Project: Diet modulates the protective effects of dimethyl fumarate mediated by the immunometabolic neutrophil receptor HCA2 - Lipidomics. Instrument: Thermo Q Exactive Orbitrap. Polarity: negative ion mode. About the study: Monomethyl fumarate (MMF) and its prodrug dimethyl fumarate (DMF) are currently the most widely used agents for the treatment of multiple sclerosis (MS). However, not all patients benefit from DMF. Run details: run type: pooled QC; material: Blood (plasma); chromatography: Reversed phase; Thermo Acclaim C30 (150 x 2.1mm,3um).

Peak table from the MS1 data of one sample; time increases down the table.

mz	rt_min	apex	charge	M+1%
728.4737	28.86	3.6e4	-	-
691.4524	28.86	2.9e4	-	-
780.4926	28.86	2.8e4	-	-
750.4625	28.94	4.9e4	-	-
787.8480	29.03	2.9e4	-	-
668.8429	29.08	3.0e4	-	-
702.8775	29.12	4.3e4	-	-
840.8724	29.17	2.9e4	-	-
1192.7544	29.21	3.4e4	-	-
707.4296	29.26	2.9e4	-	-
762.4901	29.30	4.0e4	-	-
1003.8330	29.30	4.0e4	-	-
752.4610	29.30	3.2e4	-	-
1267.0532	29.30	3.1e4	-	-
962.8317	29.30	3.0e4	-	-
1332.7113	29.53	3.4e4	-	-
566.9014	29.57	5.5e4	-	-
969.8395	29.79	3.2e4	-	-
799.5548	29.95	3.9e4	-	-
987.7974	30.06	2.9e4	-	-
1192.7547	30.24	3.0e4	-	-
867.8574	30.33	2.9e4	-	-
672.4469	30.35	4.0e4	-	-
894.8438	30.40	2.9e4	-	-
770.8639	30.57	3.2e4	-	-
650.3633	30.62	5.9e4	-	-
826.5834	30.62	5.1e4	-	-
638.3371	30.64	5.7e4	-	-
667.3718	30.64	4.0e4	-	-
672.4115	30.64	3.2e4	2	59
753.8537	30.66	3.0e4	-	-
453.9268	30.66	2.9e4	-	-
964.8253	30.73	3.1e4	-	-
1305.1151	30.79	2.9e4	1	84
787.8478	30.86	2.8e4	-	-
770.8645	30.93	3.2e4	-	-
761.4943	31.10	5.3e4	-	-
991.8110	31.12	2.9e4	-	-
854.6148	31.15	3.6e4	-	-
1466.9737	31.19	3.2e4	-	-
668.8426	31.19	3.1e4	-	-
1003.8324	31.19	2.9e4	-	-
964.8238	31.26	3.0e4	-	-
894.8432	31.31	3.2e4	-	-
722.4313	31.37	5.3e4	1	50
690.4134	31.37	3.8e4	-	-
1027.8314	31.37	3.3e4	-	-
1296.8048	31.37	3.2e4	-	-
666.3685	31.44	9.0e4	-	-
668.3657	31.44	6.2e4	-	-
1066.8090	31.44	4.0e4	-	-
1182.7215	31.44	2.9e4	-	-
760.4914	31.46	9.4e4	-	-
934.8225	31.59	3.4e4	-	-
976.7655	31.62	3.1e4	-	-
770.8646	31.66	3.4e4	-	-
851.8238	31.68	2.9e4	-	-
695.4031	31.71	3.3e4	-	-
662.4182	31.71	3.2e4	-	-
844.5854	31.77	4.4e4	-	-
502.7807	31.77	3.3e4	-	-
1666.9615	31.79	3.5e4	-	-
935.8450	31.79	3.5e4	-	-
1566.9667	31.79	3.4e4	-	-
1766.9521	31.79	3.1e4	-	-
719.8602	31.81	3.2e4	-	-
1022.7988	32.13	3.1e4	-	-
787.8478	32.13	3.0e4	-	-
1250.0525	32.13	2.8e4	-	-
743.4921	32.15	6.3e4	-	-
502.8455	32.15	4.3e4	-	-
969.8392	32.19	3.7e4	-	-
1250.7073	32.32	3.6e4	-	-
867.8573	32.32	3.5e4	-	-
770.8648	32.37	3.5e4	-	-
900.6485	32.44	3.7e4	-	-
1133.7994	32.44	3.4e4	-	-
1070.7963	32.44	3.1e4	-	-
1071.8228	32.48	2.9e4	-	-
1340.7472	32.50	3.2e4	-	-
806.5254	32.50	3.0e4	-	-
962.8305	32.55	2.9e4	-	-
1066.8094	32.61	3.2e4	-	-
1044.7536	32.61	3.0e4	-	-
1249.0496	32.61	2.9e4	-	-
840.8725	32.68	2.9e4	-	-
1003.8330	32.77	3.2e4	-	-
987.7980	32.77	2.8e4	-	-
894.8437	32.79	3.5e4	-	-
746.5122	32.79	3.2e4	-	-
1042.8094	32.79	2.9e4	-	-
1472.7349	32.84	3.2e4	-	-
434.8934	32.86	3.9e4	-	-
818.5536	32.86	3.4e4	-	-
784.5725	32.86	3.0e4	-	-
1124.7664	33.04	3.7e4	-	-
770.8643	33.11	3.0e4	-	-
1340.7465	33.13	2.9e4	-	-
783.8369	33.15	2.8e4	-	-
1366.9807	33.15	2.8e4	-	-
1002.8093	33.17	2.9e4	-	-
788.5227	33.22	7.3e4	-	-
756.5410	33.22	4.0e4	-	-
1037.8256	33.24	2.9e4	1	93
878.8509	33.28	2.9e4	-	-
668.8426	33.34	2.9e4	-	-
1042.8118	33.37	2.9e4	-	-
688.7414	33.39	3.0e4	-	-
700.4784	33.51	6.5e4	1	55
872.6168	33.51	3.4e4	-	-
732.4602	33.53	1.2e5	-	-
438.0987	33.53	7.7e4	-	-
1046.7472	33.63	4.1e4	-	-
901.8513	33.65	3.4e4	-	-
962.8308	33.67	3.2e4	-	-
867.8574	33.70	2.9e4	-	-
1138.7843	33.75	3.2e4	-	-
838.8514	33.77	2.9e4	-	-
643.8520	33.84	5.9e4	-	-
1114.7340	33.84	3.6e4	-	-
724.4290	33.86	4.9e4	-	-
1540.7220	33.86	2.9e4	-	-
894.8432	33.88	2.9e4	-	-
1340.7475	33.93	3.0e4	-	-
910.7731	33.97	4.4e4	-	-
1066.8085	34.01	3.3e4	-	-
787.8476	34.01	3.0e4	-	-
1472.7368	34.07	3.2e4	-	-
1149.7895	34.10	3.1e4	-	-
731.8352	34.10	2.8e4	-	-
1037.8263	34.15	3.2e4	-	-
674.7257	34.23	3.1e4	-	-
1147.8166	34.26	3.1e4	-	-
1278.0841	34.28	2.9e4	-	-
978.7600	34.34	4.5e4	-	-
756.5048	34.43	3.1e4	-	-
599.8816	34.45	2.9e4	-	-
1060.7613	34.48	2.9e4	-	-
770.8638	34.50	3.0e4	-	-
1326.7318	34.63	2.9e4	-	-
855.8344	34.63	2.9e4	-	-
624.8045	34.68	4.5e4	-	-
845.5885	34.68	3.3e4	-	-
662.4181	34.68	3.1e4	-	-
1462.7060	34.68	2.9e4	-	-
816.5540	34.74	5.8e4	-	-
706.4264	34.76	7.9e4	1	45
962.8295	34.78	3.3e4	-	-
770.5204	34.81	8.5e4	-	-
715.4605	34.81	7.7e4	-	-
1066.8075	34.85	3.0e4	-	-
827.5863	34.94	3.5e4	-	-
1165.9893	34.97	3.4e4	-	-
718.4809	34.99	4.1e4	-	-
772.8036	34.99	3.5e4	-	-
867.8573	35.05	3.0e4	-	-
488.8290	35.12	5.3e4	-	-
696.3972	35.12	4.3e4	1	47
969.8396	35.12	3.5e4	-	-
594.8829	35.12	2.9e4	-	-
733.4632	35.14	6.6e4	-	-
770.8643	35.25	3.6e4	-	-
728.5096	35.34	5.0e4	-	-
707.8239	35.34	3.5e4	-	-
1027.8313	35.49	3.0e4	-	-
1277.0814	35.49	2.9e4	-	-
719.8610	35.49	2.9e4	-	-
935.8449	35.51	3.0e4	-	-
789.5258	35.56	5.0e4	-	-
638.8228	35.63	5.0e4	-	-
969.8393	35.70	3.4e4	-	-
772.8040	35.70	3.4e4	-	-
428.0699	35.74	6.3e4	-	-
434.8570	35.83	7.2e4	-	-
679.3973	35.90	4.6e4	-	-
1486.7512	35.90	3.2e4	-	-
760.7796	35.92	3.1e4	-	-
1066.8077	36.10	3.3e4	-	-
1138.7853	36.10	3.1e4	-	-
704.4287	36.15	1.7e5	-	-
678.3948	36.15	8.7e4	-	-
721.8409	36.15	3.1e4	-	-
1003.8333	36.23	3.3e4	-	-
690.4492	36.25	4.9e4	-	-
674.7256	36.25	3.6e4	-	-
894.8435	36.25	3.2e4	-	-
778.4939	36.28	3.0e4	-	-
1215.8042	36.30	3.0e4	-	-
992.7751	36.33	3.1e4	-	-
1192.7528	36.44	2.9e4	-	-
1182.7218	36.55	3.1e4	-	-
676.3972	36.62	2.5e5	1	41
648.3659	36.62	1.5e5	1	39
705.4317	36.62	8.6e4	-	-
567.8556	36.62	7.7e4	-	-
366.9057	36.62	6.9e4	-	-
798.5517	36.62	6.8e4	-	-
734.4583	36.62	6.0e4	1	46
380.9215	36.62	3.9e4	-	-
581.8713	36.62	3.9e4	-	-
817.5569	36.62	3.7e4	-	-
684.7474	36.62	3.5e4	-	-
845.5885	36.62	3.4e4	-	-
686.4262	36.64	1.8e5	1	51
571.8498	36.64	1.7e5	1	26
352.8538	36.64	1.7e5	-	-
714.4577	36.64	1.5e5	-	-
366.8692	36.64	1.2e5	-	-
557.8342	36.64	1.2e5	-	-
585.8657	36.64	1.2e5	-	-
742.4891	36.64	1.1e5	-	-
658.3949	36.64	1.1e5	1	47
420.8415	36.64	9.9e4	-	-
514.8004	36.64	7.0e4	-	-
500.7849	36.64	6.7e4	-	-
553.8397	36.64	6.5e4	-	-
670.7315	36.64	5.0e4	-	-
771.5232	36.64	4.8e4	-	-
725.8534	36.64	3.9e4	-	-
565.8004	36.64	3.9e4	-	-
569.8546	36.64	3.7e4	-	-
882.6459	36.64	3.4e4	-	-
639.8371	36.64	3.3e4	-	-
707.8234	36.64	3.1e4	-	-
599.8815	36.64	3.1e4	-	-
793.8392	36.64	2.9e4	-	-
684.9176	36.69	1.1e5	-	-
1160.8299	36.69	7.6e4	-	-
1092.8425	36.69	7.2e4	-	-
1204.7728	36.69	6.6e4	-	-
1217.7776	36.69	3.4e4	-	-
1146.8152	36.75	3.4e5	-	-
1037.8244	36.75	3.2e5	-	-
758.8665	36.75	3.2e5	-	-
1214.8030	36.75	3.1e5	1	33
962.8293	36.75	3.0e5	-	-
1003.8314	36.75	3.0e5	-	-
1268.7721	36.75	2.9e5	1	26
1030.8168	36.75	2.8e5	-	-
1282.7880	36.75	2.8e5	1	21
1105.8116	36.75	2.7e5	1	28
969.8371	36.75	2.6e5	-	-
1098.8037	36.75	2.5e5	-	-
1336.7587	36.75	2.5e5	-	-
384.9352	36.75	2.5e5	-	-
1350.7754	36.75	2.4e5	-	-
1071.8188	36.75	2.4e5	-	-
935.8439	36.75	2.3e5	-	-
826.8546	36.75	2.3e5	-	-
731.8807	36.75	2.3e5	-	-
799.8685	36.75	2.2e5	-	-
466.9383	36.75	2.1e5	-	-
765.8748	36.75	2.1e5	-	-
316.9474	36.75	2.1e5	-	-
1139.8067	36.75	2.0e5	-	-
1418.7620	36.75	2.0e5	-	-
833.8625	36.75	1.9e5	-	-
1241.7879	36.75	1.8e5	-	-
690.8792	36.75	1.8e5	-	-
894.8419	36.75	1.8e5	-	-
1275.7810	36.75	1.8e5	-	-
1207.7944	36.75	1.8e5	-	-
1404.7479	36.75	1.7e5	-	-
1044.8348	36.75	1.6e5	-	-
752.9039	36.75	1.6e5	-	-
901.8509	36.75	1.6e5	-	-
976.8457	36.75	1.5e5	-	-
1112.8225	36.75	1.5e5	-	-
888.8805	36.75	1.5e5	-	-
867.8554	36.75	1.5e5	-	-
1166.7936	36.75	1.4e5	-	-
1248.7959	36.75	1.4e5	-	-
1411.7573	36.75	1.3e5	-	-
1486.7496	36.75	1.3e5	1	46
1024.8582	36.75	1.3e5	-	-
1140.3047	36.75	1.3e5	-	-
1004.3325	36.75	1.2e5	-	-
532.0194	36.75	1.2e5	-	-
697.8869	36.75	1.2e5	-	-
1377.7595	36.75	1.2e5	-	-
383.9822	36.75	1.1e5	-	-
820.8931	36.75	1.1e5	-	-
956.8686	36.75	1.1e5	-	-
458.0010	36.75	1.1e5	-	-
616.9303	36.75	1.1e5	-	-
548.9413	36.75	1.0e5	-	-
1540.7190	36.75	1.0e5	-	-
1608.7051	36.75	9.7e4	-	-
740.8487	36.75	9.0e4	-	-
1554.7389	36.75	8.4e4	-	-
1384.7647	36.75	7.6e4	-	-
772.8819	36.75	7.0e4	-	-
908.8579	36.75	7.0e4	-	-
1228.8095	36.75	6.1e4	-	-
672.8608	36.75	5.4e4	-	-
398.9506	36.75	5.1e4	-	-
1296.7996	36.75	5.0e4	-	-
604.8725	36.75	5.0e4	-	-
668.8429	36.75	4.9e4	-	-
1390.7472	36.75	4.9e4	-	-
1366.9779	36.75	4.2e4	-	-
1208.7829	36.75	3.1e4	-	-
480.9541	36.75	3.0e4	-	-
329.0303	36.79	1.4e5	-	-
970.8276	36.79	8.3e4	-	-
351.0121	36.79	6.8e4	-	-
1048.8187	36.79	5.3e4	-	-
1038.8134	36.79	5.2e4	-	-
762.8504	36.82	2.4e5	-	-
830.8382	36.82	2.3e5	-	-
626.8752	36.82	2.3e5	-	-
558.8874	36.82	1.8e5	-	-
560.9032	36.82	8.3e4	-	-
782.9156	36.82	5.8e4	-	-
848.8666	36.82	5.7e4	-	-
766.8614	36.84	1.0e5	-	-
902.8378	36.84	7.7e4	-	-
780.8782	36.84	4.6e4	-	-
562.8992	36.84	4.5e4	-	-
1052.8311	36.84	4.0e4	-	-
808.8468	36.84	3.4e4	-	-
866.8056	36.84	3.2e4	-	-
934.7913	36.84	2.9e4	-	-
834.8503	36.86	1.0e5	-	-
698.8739	36.86	9.9e4	-	-
630.8870	36.86	9.5e4	-	-
712.8904	36.86	4.9e4	-	-
916.8534	36.86	4.6e4	-	-
1159.8490	36.86	4.1e4	-	-
887.8985	36.86	4.1e4	-	-
751.9217	36.86	4.0e4	-	-
644.9033	36.86	3.5e4	-	-
1133.8524	36.86	3.3e4	-	-
1091.8603	36.86	3.0e4	-	-
650.8706	36.88	4.9e4	-	-
718.8576	36.88	4.3e4	-	-
955.8867	36.88	3.6e4	-	-
683.9346	36.88	3.5e4	-	-
615.9466	36.88	3.5e4	-	-
664.8869	36.88	3.1e4	-	-
819.9098	36.88	3.1e4	-	-
582.8834	36.90	5.3e4	-	-
786.8460	36.90	4.2e4	-	-
547.9588	36.90	4.0e4	-	-
497.8157	37.00	3.3e4	-	-
498.7875	37.00	3.0e4	-	-
469.7839	37.28	8.1e4	-	-
483.7997	37.28	7.0e4	-	-
352.8555	37.28	3.3e4	-	-
674.7293	37.28	2.9e4	-	-
366.8711	37.28	2.9e4	-	-
483.7976	37.68	2.1e5	-	-
670.7329	37.68	3.8e4	-	-
